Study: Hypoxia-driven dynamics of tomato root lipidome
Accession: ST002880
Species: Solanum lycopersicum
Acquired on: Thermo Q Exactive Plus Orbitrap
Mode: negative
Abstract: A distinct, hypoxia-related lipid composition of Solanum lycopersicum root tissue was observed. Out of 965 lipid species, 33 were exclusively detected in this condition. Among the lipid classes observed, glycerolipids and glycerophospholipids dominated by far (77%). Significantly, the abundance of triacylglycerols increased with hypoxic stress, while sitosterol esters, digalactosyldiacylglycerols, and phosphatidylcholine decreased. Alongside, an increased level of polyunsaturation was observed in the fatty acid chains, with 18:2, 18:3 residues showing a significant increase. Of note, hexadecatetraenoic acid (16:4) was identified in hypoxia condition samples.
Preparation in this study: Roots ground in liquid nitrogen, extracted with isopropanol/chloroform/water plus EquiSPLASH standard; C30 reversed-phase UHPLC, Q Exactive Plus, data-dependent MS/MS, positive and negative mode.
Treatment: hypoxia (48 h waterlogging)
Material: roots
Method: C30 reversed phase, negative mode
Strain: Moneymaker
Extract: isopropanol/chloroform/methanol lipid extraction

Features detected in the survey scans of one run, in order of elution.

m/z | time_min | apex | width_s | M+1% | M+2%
201.8586 | 21.71 | 1.1e5 | 15 | - | -
115.9595 | 21.71 | 1.1e5 | 18 | - | -
900.6705 | 21.71 | 1.1e5 | 10 | 37 | -
303.8987 | 21.71 | 1.0e5 | 18 | - | -
256.9063 | 21.71 | 9.5e4 | 13 | - | -
335.8562 | 21.71 | 9.4e4 | 23 | - | -
118.9315 | 21.71 | 9.3e4 | 27 | - | -
158.9811 | 21.71 | 9.0e4 | 30 | - | -
190.9206 | 21.71 | 8.4e4 | 29 | - | -
274.8962 | 21.71 | 8.2e4 | 6 | - | -
135.8937 | 21.71 | 7.2e4 | 19 | - | -
144.9284 | 21.71 | 7.0e4 | 16 | - | -
119.9231 | 21.71 | 7.0e4 | 27 | - | -
332.8556 | 21.71 | 6.8e4 | 11 | - | -
170.0896 | 21.71 | 5.3e4 | 22 | - | -
111.0075 | 21.71 | 5.2e4 | 22 | - | -
221.8785 | 21.76 | 2.1e5 | 338 | - | -
189.8884 | 21.76 | 9.3e4 | 34 | - | -
192.8898 | 21.76 | 8.9e4 | 243 | - | -
251.8854 | 21.76 | 7.1e4 | 18 | - | -
124.9902 | 21.76 | 6.0e4 | 100 | - | -
338.8578 | 21.76 | 5.7e4 | 22 | - | -
410.8431 | 21.76 | 5.3e4 | 18 | - | -
112.9806 | 21.79 | 2.3e5 | 32 | - | -
188.8872 | 21.79 | 1.5e5 | 330 | - | -
902.6955 | 21.79 | 1.2e5 | 16 | 64 | -
112.9977 | 21.79 | 7.9e4 | 11 | - | -
144.9165 | 21.79 | 6.0e4 | 16 | - | -
287.8663 | 21.79 | 5.9e4 | 27 | - | -
884.6395 | 21.81 | 2.3e5 | 10 | 48 | 12
190.8877 | 21.81 | 2.1e5 | 338 | - | -
160.8917 | 21.81 | 1.8e5 | 120 | - | -
158.8922 | 21.81 | 1.0e5 | 24 | - | -
158.9677 | 21.81 | 9.4e4 | 39 | - | -
330.8573 | 21.81 | 8.4e4 | 24 | - | -
220.8772 | 21.84 | 3.7e5 | 35 | - | -
112.9803 | 21.84 | 2.6e5 | 38 | - | -
184.8891 | 21.84 | 1.4e5 | 331 | - | -
115.9152 | 21.84 | 9.8e4 | 22 | - | -
332.8268 | 21.84 | 9.6e4 | 29 | - | -
116.9229 | 21.84 | 5.4e4 | 26 | - | -
146.9223 | 21.87 | 3.0e5 | 15 | - | -
218.8776 | 21.87 | 2.1e5 | 338 | - | -
912.6708 | 21.87 | 2.1e5 | 11 | 55 | 16
156.8939 | 21.87 | 1.5e5 | 19 | - | -
112.9896 | 21.87 | 1.0e5 | 522 | - | -
196.8540 | 21.87 | 5.2e4 | 26 | - | -
112.9448 | 21.89 | 1.9e5 | 13 | - | -
158.9812 | 21.92 | 9.3e4 | 24 | - | -
313.0789 | 21.92 | 5.7e4 | 13 | - | -
680.6193 | 21.95 | 7.3e4 | 10 | 56 | -
165.0400 | 21.95 | 4.9e4 | 10 | - | -
840.6034 | 21.97 | 3.8e5 | 11 | 61 | 24
112.9976 | 21.97 | 1.1e5 | 13 | - | -
239.0597 | 21.97 | 8.0e4 | 14 | - | -
299.9193 | 22.05 | 7.1e4 | 34 | - | -
900.6709 | 22.08 | 5.3e5 | 11 | 53 | 17
113.0233 | 22.08 | 2.7e5 | 14 | - | -
854.6290 | 22.08 | 1.0e5 | 10 | - | -
884.6855 | 22.14 | 1.6e5 | 11 | 56 | -
843.6361 | 22.14 | 8.8e4 | 11 | 53 | -
881.6520 | 22.16 | 4.9e5 | 11 | 63 | 21
146.9226 | 22.18 | 3.1e5 | 32 | - | -
113.9249 | 22.21 | 3.7e5 | 7 | - | -
113.0230 | 22.26 | 2.6e5 | 9 | - | -
855.6360 | 22.26 | 2.2e5 | 12 | 56 | 22
680.6201 | 22.26 | 5.0e4 | 8 | - | -
817.6206 | 22.26 | 4.9e4 | 8 | - | -
797.6163 | 22.26 | 4.8e4 | 8 | - | -
812.6179 | 22.29 | 3.3e5 | 9 | 60 | 13
698.6308 | 22.29 | 1.2e5 | 8 | 41 | -
751.6095 | 22.29 | 7.5e4 | 8 | 46 | -
158.9811 | 22.29 | 7.3e4 | 19 | - | -
115.9607 | 22.29 | 6.3e4 | 22 | - | -
766.6184 | 22.29 | 5.7e4 | 9 | - | -
113.9249 | 22.31 | 5.1e5 | 13 | - | -
112.9804 | 22.31 | 2.2e5 | 30 | - | -
158.8921 | 22.31 | 9.1e4 | 6 | - | -
158.9677 | 22.31 | 8.5e4 | 39 | - | -
115.9150 | 22.31 | 7.4e4 | 38 | - | -
258.9009 | 22.34 | 3.4e5 | 19 | - | -
200.8583 | 22.34 | 1.5e5 | 22 | - | -
259.9009 | 22.34 | 8.2e4 | 17 | - | -
334.8548 | 22.34 | 7.5e4 | 19 | - | -
206.8503 | 22.34 | 5.2e4 | 16 | - | -
230.9315 | 22.34 | 5.2e4 | 22 | - | -
112.9807 | 22.37 | 2.3e5 | 25 | - | -
112.9457 | 22.37 | 2.0e5 | 38 | - | -
184.8891 | 22.37 | 1.4e5 | 22 | - | -
112.9977 | 22.37 | 7.9e4 | 25 | - | -
778.6183 | 22.39 | 9.1e4 | 8 | 50 | -
335.8563 | 22.39 | 5.4e4 | 16 | - | -
332.8268 | 22.42 | 9.7e4 | 18 | - | -
127.0388 | 22.42 | 9.1e4 | 22 | - | -
710.6315 | 22.42 | 8.6e4 | 10 | 64 | -
583.1363 | 22.45 | 9.9e4 | 16 | 34 | -
180.8832 | 22.45 | 7.0e4 | 16 | - | -
330.8573 | 22.45 | 6.2e4 | 18 | - | -
597.1890 | 22.47 | 3.6e5 | 91 | - | -
113.0235 | 22.47 | 2.6e5 | 8 | - | -
333.8562 | 22.47 | 7.1e4 | 21 | - | -
895.6676 | 22.47 | 5.8e4 | 6 | 60 | -
284.8673 | 22.47 | 5.5e4 | 19 | - | -
194.8827 | 22.47 | 5.2e4 | 25 | - | -
371.2241 | 22.50 | 1.2e5 | 190 | - | -
150.9153 | 22.50 | 5.0e4 | 16 | - | -
146.9224 | 22.53 | 2.7e5 | 24 | - | -
888.6703 | 22.53 | 1.7e5 | 11 | 60 | 15
843.6361 | 22.58 | 3.4e5 | 12 | 51 | 17
976.7376 | 22.60 | 1.2e5 | 9 | 65 | 25
113.0228 | 22.63 | 2.6e5 | 22 | - | -
112.9808 | 22.63 | 1.4e5 | 10 | - | -
127.0387 | 22.63 | 8.4e4 | 11 | - | -
961.5475 | 22.63 | 6.6e4 | 11 | 77 | -
200.8582 | 22.65 | 4.7e5 | 6 | - | -
117.9178 | 22.65 | 4.4e5 | 40 | - | -
118.9255 | 22.65 | 3.2e5 | 55 | - | -
259.9008 | 22.65 | 1.9e5 | 6 | - | -
134.9206 | 22.65 | 1.6e5 | 48 | - | -
199.8505 | 22.65 | 1.2e5 | 19 | - | -
740.6415 | 22.65 | 1.1e5 | 11 | 55 | -
157.9000 | 22.65 | 1.1e5 | 30 | - | -
256.9063 | 22.65 | 9.0e4 | 17 | - | -
112.9975 | 22.65 | 8.6e4 | 6 | - | -
144.9282 | 22.65 | 6.2e4 | 16 | - | -
116.9689 | 22.65 | 5.9e4 | 37 | - | -
854.6185 | 22.68 | 8.6e4 | 10 | 67 | -
698.6310 | 22.68 | 8.3e4 | 11 | 45 | -
437.2059 | 22.71 | 2.3e5 | 45 | - | -
808.6290 | 22.71 | 1.2e5 | 11 | 56 | -
416.2276 | 22.71 | 6.3e4 | 64 | - | -
112.9448 | 22.73 | 2.0e5 | 41 | - | -
333.8562 | 22.73 | 9.4e4 | 18 | - | -
332.8268 | 22.73 | 8.1e4 | 13 | - | -
193.9307 | 22.73 | 6.1e4 | 14 | - | -
146.9225 | 22.76 | 3.1e5 | 26 | - | -
765.6253 | 22.76 | 1.5e5 | 10 | 64 | -
811.6311 | 22.76 | 1.1e5 | 10 | - | -
158.9812 | 22.76 | 1.0e5 | 37 | - | -
210.8482 | 22.76 | 6.1e4 | 16 | - | -
322.7978 | 22.76 | 5.2e4 | 10 | - | -
118.9229 | 22.79 | 5.0e5 | 32 | - | -
136.8905 | 22.79 | 1.7e5 | 32 | - | -
916.7099 | 22.79 | 1.6e5 | 16 | 77 | 17
336.8558 | 22.79 | 1.4e5 | 16 | - | -
192.8897 | 22.79 | 8.9e4 | 50 | - | -
334.8548 | 22.79 | 8.4e4 | 32 | - | -
438.2094 | 22.79 | 6.7e4 | 31 | - | -
135.8936 | 22.79 | 6.4e4 | 15 | - | -
119.9230 | 22.79 | 5.8e4 | 32 | - | -
112.9801 | 22.82 | 2.2e5 | 10 | - | -
115.9151 | 22.82 | 1.0e5 | 32 | - | -
664.6231 | 22.82 | 6.6e4 | 10 | - | -
233.9304 | 22.82 | 6.0e4 | 77 | - | -
209.8494 | 22.82 | 5.7e4 | 42 | - | -
700.6016 | 22.84 | 6.6e4 | 8 | 40 | -
727.6212 | 22.84 | 5.1e4 | 8 | - | -
370.2221 | 22.87 | 4.8e5 | 356 | - | -
383.2595 | 22.87 | 4.1e5 | 104 | 30 | -
898.6545 | 22.87 | 3.8e5 | 10 | 57 | 20
483.1958 | 22.87 | 7.1e4 | 37 | 37 | -
415.2243 | 22.90 | 2.2e5 | 279 | - | -
869.6520 | 22.90 | 1.0e5 | 8 | 70 | -
193.0864 | 22.90 | 4.8e4 | 81 | - | -
112.9461 | 22.92 | 1.8e5 | 18 | - | -
158.9813 | 22.92 | 8.1e4 | 19 | - | -
881.6515 | 22.95 | 2.1e5 | 10 | 66 | 24
728.6425 | 22.95 | 7.5e4 | 10 | - | -
796.6285 | 22.95 | 4.7e4 | 11 | - | -
158.9107 | 22.98 | 6.9e4 | 21 | - | -
115.8797 | 22.98 | 6.7e4 | 14 | - | -
115.9607 | 22.98 | 6.6e4 | 26 | - | -
335.8563 | 22.98 | 6.2e4 | 31 | - | -
884.6384 | 23.00 | 7.7e4 | 19 | 75 | -
271.0162 | 23.00 | 5.0e4 | 39 | - | -
206.8827 | 23.03 | 9.8e4 | 52 | - | -
332.8267 | 23.03 | 9.6e4 | 13 | - | -
158.9679 | 23.03 | 8.8e4 | 52 | - | -
158.8921 | 23.03 | 8.1e4 | 18 | - | -
203.8831 | 23.03 | 7.6e4 | 50 | - | -
289.8665 | 23.03 | 5.4e4 | 11 | - | -
113.0229 | 23.06 | 2.5e5 | 13 | - | -
112.9803 | 23.06 | 2.3e5 | 27 | - | -
158.9690 | 23.06 | 8.3e4 | 18 | - | -
193.9306 | 23.06 | 6.0e4 | 31 | - | -
112.9907 | 23.06 | 4.9e4 | 48 | - | -
142.9279 | 23.08 | 5.2e5 | 34 | - | -
117.9178 | 23.08 | 4.2e5 | 35 | - | -
216.8534 | 23.08 | 3.7e5 | 6 | - | -
800.6179 | 23.08 | 3.2e5 | 10 | 48 | 14
130.9278 | 23.08 | 2.9e5 | 32 | - | -
228.9055 | 23.08 | 1.6e5 | 35 | - | -
303.8986 | 23.08 | 9.8e4 | 8 | - | -
115.9159 | 23.08 | 8.6e4 | 6 | - | -
217.8535 | 23.08 | 7.4e4 | 10 | - | -
116.9312 | 23.08 | 6.0e4 | 23 | - | -
808.6291 | 23.08 | 5.6e4 | 11 | - | -
112.9805 | 23.11 | 2.0e5 | 16 | - | -
127.0387 | 23.11 | 9.4e4 | 11 | - | -
112.9977 | 23.11 | 8.8e4 | 38 | - | -
740.6416 | 23.11 | 8.4e4 | 10 | 54 | -
231.9315 | 23.14 | 3.0e5 | 352 | - | -
248.9604 | 23.14 | 1.3e5 | 37 | - | -
239.0595 | 23.14 | 1.1e5 | 8 | - | -
165.0400 | 23.14 | 5.9e4 | 13 | - | -
313.0789 | 23.14 | 5.5e4 | 8 | - | -
101.6336 | 23.16 | 5.5e4 | 8 | - | -
196.8783 | 23.27 | 6.2e4 | 23 | - | -
221.8784 | 23.30 | 2.0e5 | 52 | - | -
333.8561 | 23.30 | 9.0e4 | 16 | - | -
330.8572 | 23.30 | 8.9e4 | 16 | - | -
157.9000 | 23.30 | 8.3e4 | 18 | - | -
206.8502 | 23.30 | 5.2e4 | 16 | - | -
332.8553 | 23.30 | 5.2e4 | 19 | - | -
214.8511 | 23.30 | 4.9e4 | 19 | - | -
134.8934 | 23.33 | 3.3e5 | 13 | - | -
113.0235 | 23.33 | 2.9e5 | 23 | - | -
112.9802 | 23.33 | 2.2e5 | 16 | - | -
336.8558 | 23.33 | 1.1e5 | 18 | - | -
334.8548 | 23.33 | 8.3e4 | 19 | - | -
826.6331 | 23.33 | 8.1e4 | 11 | 57 | -
159.0404 | 23.33 | 5.8e4 | 18 | - | -
900.7152 | 23.33 | 5.7e4 | 8 | - | -
288.8651 | 23.33 | 5.5e4 | 40 | - | -
194.8826 | 23.33 | 5.3e4 | 21 | - | -
145.0496 | 23.35 | 4.2e5 | 438 | - | -
210.8483 | 23.35 | 5.8e4 | 18 | - | -
209.8493 | 23.35 | 5.4e4 | 19 | - | -
585.5255 | 23.38 | 4.3e5 | 11 | 42 | 10
138.0185 | 23.38 | 3.0e5 | 82 | - | -
112.9804 | 23.38 | 2.0e5 | 18 | - | -
895.6670 | 23.38 | 1.3e5 | 10 | 42 | -
212.8491 | 23.38 | 7.5e4 | 18 | - | -
198.9412 | 23.38 | 5.6e4 | 75 | - | -
114.9327 | 23.41 | 3.6e5 | 18 | - | -
216.8792 | 23.41 | 3.0e5 | 52 | - | -
121.0282 | 23.41 | 2.9e5 | 136 | - | -
694.6362 | 23.41 | 2.3e5 | 10 | 57 | -
112.9456 | 23.41 | 2.1e5 | 13 | - | -
159.8929 | 23.41 | 1.9e5 | 50 | - | -
259.9009 | 23.41 | 8.7e4 | 16 | - | -
115.9150 | 23.41 | 7.7e4 | 16 | - | -
762.6238 | 23.41 | 7.5e4 | 6 | - | -
100.9447 | 23.41 | 6.6e4 | 16 | - | -
115.9157 | 23.41 | 6.4e4 | 16 | - | -
335.8562 | 23.41 | 6.3e4 | 16 | - | -
102.9321 | 23.41 | 4.8e4 | 99 | - | -
134.8935 | 23.43 | 3.6e5 | 6 | - | -
258.9009 | 23.43 | 3.2e5 | 19 | - | -
224.8799 | 23.43 | 2.3e5 | 50 | - | -
200.8583 | 23.43 | 1.7e5 | 19 | - | -
261.9142 | 23.43 | 1.6e5 | 56 | - | -
188.8871 | 23.43 | 1.5e5 | 52 | - | -
127.0388 | 23.43 | 9.9e4 | 19 | - | -
158.8922 | 23.43 | 9.1e4 | 18 | - | -
158.9814 | 23.43 | 8.8e4 | 26 | - | -
183.8971 | 23.43 | 8.4e4 | 54 | - | -
930.7253 | 23.43 | 7.9e4 | 10 | 52 | -
290.8658 | 23.43 | 7.5e4 | 35 | - | -
115.8786 | 23.43 | 7.4e4 | 18 | - | -
158.9093 | 23.43 | 7.2e4 | 19 | - | -
668.6198 | 23.43 | 6.5e4 | 8 | - | -
329.9019 | 23.43 | 5.1e4 | 16 | - | -
205.8834 | 23.43 | 4.9e4 | 16 | - | -
192.8819 | 23.43 | 4.8e4 | 10 | - | -
838.6318 | 23.46 | 2.4e5 | 8 | 39 | 12
552.2025 | 23.46 | 9.0e4 | 10 | - | -
251.8853 | 23.46 | 7.4e4 | 21 | - | -
338.8578 | 23.46 | 6.3e4 | 18 | - | -
792.6341 | 23.46 | 5.9e4 | 8 | 42 | -
724.6465 | 23.49 | 1.7e5 | 8 | 44 | -
113.0230 | 23.54 | 2.0e5 | 15 | - | -
112.9976 | 23.56 | 6.6e4 | 3 | - | -
127.0387 | 23.57 | 8.0e4 | 4 | - | -
193.9306 | 23.59 | 5.9e4 | 11 | - | -
112.9801 | 23.61 | 8.7e4 | 5 | - | -
112.9807 | 23.61 | 8.2e4 | 5 | - | -
112.9976 | 23.64 | 7.1e4 | 5 | - | -
883.6673 | 23.66 | 2.7e5 | 10 | 61 | 18
898.6993 | 23.66 | 8.8e4 | 8 | 64 | 24
113.9875 | 23.67 | 3.3e5 | 4 | - | -
127.0388 | 23.67 | 9.5e4 | 14 | - | -
975.5632 | 23.74 | 9.8e4 | 9 | 58 | 30
117.9350 | 23.76 | 4.6e5 | 6 | - | -
585.5254 | 23.76 | 1.7e5 | 11 | 39 | -
712.6465 | 23.78 | 3.9e5 | 8 | 48 | 15
383.2594 | 23.81 | 4.1e5 | 30 | - | -
780.6336 | 23.81 | 1.7e5 | 6 | 49 | -
112.9797 | 23.81 | 1.6e5 | 17 | - | -
637.5565 | 23.81 | 8.9e4 | 8 | 37 | -
158.8918 | 23.81 | 6.7e4 | 11 | - | -
158.9805 | 23.81 | 5.8e4 | 17 | - | -
113.9249 | 23.84 | 4.2e5 | 8 | - | -
597.1889 | 23.84 | 2.8e5 | 25 | 37 | 11
415.2241 | 23.84 | 2.2e5 | 28 | - | -
912.6705 | 23.84 | 7.8e4 | 8 | 57 | -
571.5100 | 23.84 | 6.1e4 | 23 | - | -
204.8820 | 23.84 | 5.5e4 | 26 | - | -
115.8787 | 23.84 | 5.4e4 | 8 | - | -
142.9279 | 23.86 | 3.0e5 | 24 | - | -
251.8853 | 23.86 | 9.7e4 | 23 | - | -
112.9975 | 23.86 | 9.4e4 | 11 | - | -
552.2025 | 23.86 | 9.0e4 | 24 | - | -
236.9300 | 23.86 | 7.4e4 | 24 | - | -
158.9690 | 23.86 | 5.9e4 | 25 | - | -
144.9587 | 23.86 | 5.4e4 | 25 | - | -
160.9728 | 23.89 | 3.4e5 | 24 | - | -
134.8934 | 23.89 | 3.1e5 | 10 | - | -
216.8792 | 23.89 | 2.9e5 | 23 | - | -
433.3688 | 23.89 | 2.6e5 | 28 | 35 | -
437.2059 | 23.89 | 2.6e5 | 24 | 29 | -
100.9245 | 23.89 | 2.5e5 | 24 | - | -
156.8939 | 23.89 | 1.6e5 | 24 | - | -
160.8917 | 23.89 | 1.5e5 | 24 | - | -
188.8872 | 23.89 | 1.5e5 | 23 | - | -
136.8905 | 23.89 | 1.2e5 | 21 | - | -
371.2241 | 23.89 | 1.1e5 | 30 | 18 | -
340.8597 | 23.89 | 8.4e4 | 30 | - | -
101.9227 | 23.89 | 8.1e4 | 24 | - | -
145.9256 | 23.89 | 7.2e4 | 23 | - | -
160.9901 | 23.89 | 6.9e4 | 21 | - | -
196.8784 | 23.89 | 6.1e4 | 23 | - | -
583.1359 | 23.89 | 6.0e4 | 21 | 42 | -
234.9292 | 23.89 | 5.7e4 | 24 | - | -
209.8493 | 23.89 | 5.1e4 | 21 | - | -
230.9313 | 23.89 | 5.1e4 | 21 | - | -
112.9719 | 23.89 | 5.0e4 | 27 | - | -
194.8826 | 23.89 | 5.0e4 | 23 | - | -
792.6340 | 23.92 | 2.4e5 | 10 | 53 | -
112.9449 | 23.92 | 2.0e5 | 16 | - | -
341.8574 | 23.92 | 1.9e5 | 27 | - | -
643.1789 | 23.92 | 1.3e5 | 25 | 51 | 22
838.6235 | 23.92 | 1.2e5 | 10 | 67 | 24
871.6670 | 23.92 | 1.2e5 | 10 | - | -
134.9206 | 23.92 | 1.0e5 | 27 | - | -
233.9304 | 23.92 | 6.7e4 | 27 | - | -
115.8787 | 23.92 | 6.6e4 | 21 | - | -
158.9091 | 23.92 | 5.9e4 | 24 | - | -
191.1071 | 23.92 | 5.8e4 | 25 | - | -
483.1956 | 23.92 | 5.5e4 | 24 | - | -
338.8578 | 23.92 | 5.2e4 | 16 | - | -
112.9874 | 23.94 | 1.8e5 | 27 | - | -
118.9352 | 23.94 | 1.0e5 | 24 | - | -
173.9254 | 23.94 | 7.1e4 | 28 | - | -
176.9124 | 23.94 | 6.1e4 | 28 | - | -
210.8483 | 23.94 | 5.3e4 | 24 | - | -
115.9228 | 23.94 | 5.1e4 | 24 | - | -
113.9249 | 23.97 | 4.6e5 | 13 | - | -
121.0282 | 23.97 | 3.0e5 | 40 | - | -
130.9277 | 23.97 | 1.6e5 | 21 | - | -
187.8880 | 23.97 | 1.3e5 | 23 | - | -
384.2628 | 23.97 | 1.3e5 | 28 | - | -
131.9144 | 23.97 | 1.2e5 | 27 | - | -
407.1688 | 23.97 | 1.2e5 | 21 | - | -
212.8492 | 23.97 | 8.5e4 | 23 | - | -
334.8549 | 23.97 | 8.2e4 | 18 | - | -
332.8267 | 23.97 | 8.2e4 | 19 | - | -
186.8872 | 23.97 | 8.0e4 | 23 | - | -
845.6512 | 23.97 | 7.8e4 | 11 | 61 | -
158.9676 | 23.97 | 7.7e4 | 25 | - | -
101.9400 | 23.97 | 6.3e4 | 24 | - | -
100.9447 | 23.97 | 6.0e4 | 24 | - | -
170.8324 | 23.97 | 5.8e4 | 19 | - | -
112.9909 | 23.97 | 5.4e4 | 19 | - | -
294.9504 | 23.97 | 4.9e4 | 23 | - | -
160.9345 | 23.97 | 4.8e4 | 21 | - | -
222.8778 | 24.00 | 5.0e5 | 23 | - | -
370.2220 | 24.00 | 4.9e5 | 29 | - | -
133.9224 | 24.00 | 3.7e5 | 24 | - | -
159.9778 | 24.00 | 3.5e5 | 25 | - | -
113.0231 | 24.00 | 3.2e5 | 6 | - | -
114.9327 | 24.00 | 3.1e5 | 24 | - | -
138.0185 | 24.00 | 3.1e5 | 116 | - | -
162.8924 | 24.00 | 2.4e5 | 24 | - | -
224.8799 | 24.00 | 2.1e5 | 23 | - | -
145.9301 | 24.00 | 2.0e5 | 26 | - | -
213.9102 | 24.00 | 1.7e5 | 19 | - | -
159.8929 | 24.00 | 1.6e5 | 24 | - | -
200.8582 | 24.00 | 1.3e5 | 19 | - | -
353.2124 | 24.00 | 1.2e5 | 29 | 37 | -
160.9783 | 24.00 | 1.1e5 | 25 | - | -
206.8827 | 24.00 | 1.1e5 | 21 | - | -
228.9055 | 24.00 | 1.1e5 | 29 | - | -
192.8897 | 24.00 | 9.9e4 | 21 | - | -
210.9160 | 24.00 | 9.5e4 | 23 | - | -
102.9305 | 24.00 | 8.5e4 | 23 | - | -
115.9151 | 24.00 | 6.9e4 | 23 | - | -
288.8650 | 24.00 | 6.9e4 | 23 | - | -
128.9273 | 24.00 | 6.9e4 | 23 | - | -
284.8672 | 24.00 | 6.3e4 | 23 | - | -
159.0391 | 24.00 | 6.2e4 | 13 | - | -
115.9596 | 24.00 | 6.1e4 | 13 | - | -
157.9000 | 24.00 | 5.9e4 | 24 | - | -
330.8571 | 24.00 | 5.9e4 | 21 | - | -
124.9901 | 24.00 | 5.8e4 | 25 | - | -
259.9008 | 24.00 | 5.7e4 | 18 | - | -
677.5522 | 24.00 | 5.4e4 | 6 | - | -
203.8831 | 24.00 | 5.0e4 | 24 | - | -
118.9229 | 24.02 | 4.3e5 | 23 | - | -
134.8935 | 24.02 | 3.2e5 | 13 | - | -
